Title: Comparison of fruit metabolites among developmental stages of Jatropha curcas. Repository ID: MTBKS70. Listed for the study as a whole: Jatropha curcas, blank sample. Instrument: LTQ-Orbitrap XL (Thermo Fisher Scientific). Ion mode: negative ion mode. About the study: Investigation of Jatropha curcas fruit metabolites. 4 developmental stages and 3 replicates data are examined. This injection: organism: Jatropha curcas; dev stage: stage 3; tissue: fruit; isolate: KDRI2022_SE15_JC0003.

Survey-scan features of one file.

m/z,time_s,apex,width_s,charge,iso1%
215.047,359,8.6e4,13,-,-
308.957,359,7.7e4,15,-,-
215.019,359,7.5e4,11,-,-
588.190,359,7.5e4,11,-,-
764.242,361,7.2e5,11,2,50
674.211,361,5.0e5,11,2,56
269.055,361,4.5e5,10,-,-
269.069,361,1.1e5,6,-,-
269.031,361,9.5e4,15,-,-
269.034,361,9.4e4,13,-,-
215.021,361,8.0e4,8,-,-
251.041,362,2.2e5,15,-,-
854.273,362,1.8e5,8,2,70
267.036,362,1.4e5,10,-,-
285.046,362,1.1e5,8,-,-
225.056,364,4.6e5,21,-,-
225.051,364,2.9e5,16,-,-
258.982,364,1.8e5,15,-,-
269.039,364,1.8e5,8,1,23
225.076,364,1.7e5,26,-,-
269.065,364,1.2e5,18,-,-
269.071,364,8.4e4,15,-,-
346.091,364,7.1e4,10,-,-
225.071,366,2.2e5,14,-,-
539.182,366,1.9e5,11,-,-
260.980,366,1.6e5,15,-,-
678.202,366,7.7e4,18,2,58
302.101,366,7.4e4,7,-,-
225.031,366,7.2e4,13,-,-
375.114,367,7.9e5,16,1,13
225.057,367,7.0e5,21,-,-
415.145,367,2.0e5,10,-,-
225.043,367,1.6e5,14,-,-
225.081,367,1.6e5,16,-,-
269.059,367,1.5e5,18,-,-
215.029,367,1.4e5,10,-,-
451.122,367,8.1e4,11,-,-
239.077,369,5.1e5,10,-,-
225.054,369,3.2e5,19,-,-
225.070,369,2.7e5,22,-,-
